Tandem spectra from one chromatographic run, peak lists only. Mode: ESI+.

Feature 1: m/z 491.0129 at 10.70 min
strong (>30%): 199.0244 261.0074
medium (5-30%): 211.9964 227.0195 245.9845 262.0089 263.0039 285.0069 303.0159 364.9979 382.9545 395.0084 397.9774 398.9850 410.9848 412.9994 424.9992 443.0121 473.0027
weak (<5%): 213.0031 225.0034 385.0048 394.9550 426.0041 491.0159

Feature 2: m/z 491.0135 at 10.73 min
strong (>30%): 199.0242 261.0071
medium (5-30%): 211.9963 213.0021 227.0190 245.9844 262.0100 263.0034 285.0083 303.0176 382.9541 394.9546 395.0094 397.9776 398.9864 410.9857 412.9997 425.0003 443.0098 473.0042
weak (<5%): 123.0255 171.0293 200.0282 214.0109 215.0178 226.0121 228.0220 273.0085 351.0171 362.9795 364.9978 376.9972 385.0054 414.0043 426.0030 491.0134

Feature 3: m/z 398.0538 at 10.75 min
strong (>30%): 199.0245 261.0073
medium (5-30%): 171.0296 211.9960 213.0025 214.0107 227.0193 245.9833 262.0093 263.0033
weak (<5%): 184.0000 230.9585

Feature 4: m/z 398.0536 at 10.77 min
strong (>30%): 199.0246 261.0068
medium (5-30%): 211.9959 213.0020 214.0107 227.0202 245.9838 262.0102 263.0037
weak (<5%): 123.0256 124.0337 138.0498 171.0295 184.0011 200.0273 201.0207 228.0233 230.9606 246.9868

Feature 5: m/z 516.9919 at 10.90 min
strong (>30%): 468.9911
medium (5-30%): 378.9774 406.9719 407.9779 410.9499 425.9702 440.9977 469.9932 470.9884
weak (<5%): 393.9998 436.9657

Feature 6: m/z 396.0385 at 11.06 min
strong (>30%): 203.0020 230.9971
medium (5-30%): 154.9982 170.0224 200.9509 215.9731 232.0002 232.9940 243.9701 258.9915
weak (<5%): 182.9937

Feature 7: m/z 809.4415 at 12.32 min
strong (>30%): 809.4425
weak (<5%): 806.4929

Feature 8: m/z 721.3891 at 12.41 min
strong (>30%): 721.3914
weak (<5%): 105.0694 199.0934

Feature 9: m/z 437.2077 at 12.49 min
strong (>30%): 307.1372 437.2075
medium (5-30%): 149.0222 160.9902 177.0006 186.0063 195.0118 204.0178 204.9792 217.0535 222.9915 235.0633 241.0022 251.0738 253.0748 261.0432 270.1006 271.0840 279.0533 279.1062 297.0645 298.1312 315.0756 316.1428 335.1174 353.1273 409.1847
weak (<5%): 131.0372 167.9963 247.0649 260.0797 265.0736 308.1389

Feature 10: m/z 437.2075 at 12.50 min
strong (>30%): 297.0653 307.1378 437.2079
medium (5-30%): 149.0236 167.9967 177.0019 186.0073 195.0125 204.0188 204.9807 217.0530 222.9914 235.0646 241.0023 242.0703 251.0755 253.0748 261.0435 265.0745 270.0997 271.0874 279.0538 279.1065 298.1329 308.1408 315.0751 316.1428 335.1165 353.1295 409.1787
weak (<5%): 113.0267 131.0365 247.0622 260.0803 262.0474 298.0698

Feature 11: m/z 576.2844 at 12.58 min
strong (>30%): 301.1416
medium (5-30%): 149.0232 205.0861 279.1603 302.1451 437.2091 437.7112
weak (<5%): 223.0442 251.0754 279.1076 280.1628

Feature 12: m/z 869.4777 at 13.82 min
strong (>30%): 869.4800
weak (<5%): 105.0690 866.5274

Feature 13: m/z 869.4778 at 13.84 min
strong (>30%): 869.4800
weak (<5%): 89.0588 105.0689 199.0950 866.5341

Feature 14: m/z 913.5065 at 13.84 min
strong (>30%): 913.5068
weak (<5%): 105.0692 910.5587

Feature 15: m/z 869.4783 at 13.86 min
strong (>30%): 869.4802
weak (<5%): 89.0593 105.0700 199.0952 866.5312

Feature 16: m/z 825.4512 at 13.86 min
strong (>30%): 825.4534
weak (<5%): 105.0680 155.0675 822.5044

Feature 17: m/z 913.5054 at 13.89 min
strong (>30%): 913.5074
weak (<5%): 105.0687

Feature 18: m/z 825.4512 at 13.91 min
strong (>30%): 825.4528
weak (<5%): 105.0687 199.0932 287.1458

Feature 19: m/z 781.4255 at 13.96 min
strong (>30%): 781.4275
weak (<5%): 155.0665 171.0625 186.0848 199.0944 200.1017 230.1112 243.1199 331.1710

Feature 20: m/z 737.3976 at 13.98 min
strong (>30%): 737.4012
medium (5-30%): 199.0938
weak (<5%): 111.0420 112.0478 127.0361 142.0609 155.0674 156.0748 171.0629 186.0856 215.0894 287.1467

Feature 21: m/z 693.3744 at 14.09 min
strong (>30%): 693.3750
medium (5-30%): 127.0355 142.0599 155.0677 171.0626 243.1198
weak (<5%): 83.0094 111.0407 112.0481 156.0744 200.1016 215.0887

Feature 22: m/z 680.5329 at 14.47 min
strong (>30%): 231.1428 350.2576 353.2659 515.3946
medium (5-30%): 112.0275 350.7591 354.2690 515.8962 516.3990
weak (<5%): 115.0859

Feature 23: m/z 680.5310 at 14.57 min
strong (>30%): 350.2576 353.2658
medium (5-30%): 231.1431 350.7598 354.2695 515.3950 515.8971 516.3982
weak (<5%): 351.2601 387.2424

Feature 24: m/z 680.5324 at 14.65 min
strong (>30%): 350.2581 353.2662
medium (5-30%): 231.1429 350.7596 354.2697 515.3959 515.8980 516.3987
weak (<5%): 351.2607

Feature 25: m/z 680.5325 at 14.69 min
strong (>30%): 350.2579 353.2659
medium (5-30%): 231.1428 350.7594 354.2694 515.3952 515.8967 516.3982
weak (<5%): 351.2615

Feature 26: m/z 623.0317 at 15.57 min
strong (>30%): 393.9706 455.9876 475.9946 477.9892 540.0071 558.0143 623.0299
medium (5-30%): 331.9537 351.9574

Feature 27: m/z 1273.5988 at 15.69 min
strong (>30%): 637.3049 638.3087 1273.6017
medium (5-30%): 581.2427 639.3111
weak (<5%): 582.2462

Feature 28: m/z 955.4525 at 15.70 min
strong (>30%): 637.3045 638.3077
medium (5-30%): 581.2431 582.2452 639.3099
weak (<5%): 525.1817

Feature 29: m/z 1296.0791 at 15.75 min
strong (>30%): 659.2864 660.2902 1296.0846
medium (5-30%): 637.3050 661.2955 975.4567 977.4330 977.9371 978.4375 1293.6029 1294.1044
weak (<5%): 638.3085 659.7870 974.9512 978.9388 1293.0874

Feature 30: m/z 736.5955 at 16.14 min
strong (>30%): 381.2973
medium (5-30%): 378.2898 378.7915 382.3007 557.4426 557.9444
weak (<5%): 245.1588 379.2929 558.4473

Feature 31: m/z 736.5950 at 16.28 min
strong (>30%): 381.2974
medium (5-30%): 378.2893 378.7909 382.3005 557.4434 557.9435
weak (<5%): 245.1589 379.2920 558.4460

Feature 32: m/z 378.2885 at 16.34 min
strong (>30%): 131.0012 267.2663 341.3043 378.2877
medium (5-30%): 81.0686 95.0850 112.0267 149.0122 245.1583 323.2237 341.2356 359.2483

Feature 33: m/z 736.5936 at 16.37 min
strong (>30%): 381.2976
medium (5-30%): 378.2904 378.7910 382.3014 557.4424 557.9462
weak (<5%): 558.4465

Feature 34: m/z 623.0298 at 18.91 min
strong (>30%): 331.9531 477.9898 540.0045 623.0310
medium (5-30%): 393.9695 413.9770 475.9936 558.0169

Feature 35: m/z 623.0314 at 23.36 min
strong (>30%): 477.9893 540.0069 623.0312
medium (5-30%): 125.9915 269.9385 289.9425 290.9291 309.9517 331.9546 333.9507 351.9598 373.9637 393.9725 413.9778 415.9736 455.9886 457.9832 475.9940 558.0160

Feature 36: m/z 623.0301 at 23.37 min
strong (>30%): 393.9709 475.9941 477.9899 540.0068 623.0321
medium (5-30%): 125.9913 269.9375 289.9425 290.9286 329.9599 331.9549 351.9597 373.9636 413.9771 415.9720 455.9893 457.9814 558.0173

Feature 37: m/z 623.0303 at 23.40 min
strong (>30%): 393.9711 477.9885 540.0077 623.0303
medium (5-30%): 125.9908 269.9374 287.9489 289.9459 290.9272 291.9380 331.9538 333.9493 351.9588 353.9559 413.9774 415.9721 455.9874 475.9930 541.0067 558.0168

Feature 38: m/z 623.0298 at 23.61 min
strong (>30%): 393.9710 475.9948 477.9892 540.0052 558.0170 623.0309
medium (5-30%): 125.9909 269.9370 289.9436 290.9273 291.9369 329.9589 331.9530 351.9597 352.9435 353.9544 373.9643 413.9772 415.9755 455.9877

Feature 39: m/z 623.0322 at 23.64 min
strong (>30%): 393.9717 477.9911 540.0082 623.0322
medium (5-30%): 125.9910 289.9425 290.9267 291.9378 311.9477 329.9591 331.9556 351.9616 353.9552 413.9775 415.9710 455.9887 475.9949 541.0074 558.0194

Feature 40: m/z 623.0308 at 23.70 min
strong (>30%): 393.9691 477.9906 540.0057 558.0170 623.0316
medium (5-30%): 269.9360 287.9477 289.9426 290.0079 329.9585 331.9538 351.9606 413.9759 415.9727 455.9870 475.9942

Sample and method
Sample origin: Burkholderia cenocepacia
Mass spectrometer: impact II
Sample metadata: genotype: wild type; medium: M9 minimal medium; strain: J2315; extract: C18 SPE; method: positive mode, impact II
Title: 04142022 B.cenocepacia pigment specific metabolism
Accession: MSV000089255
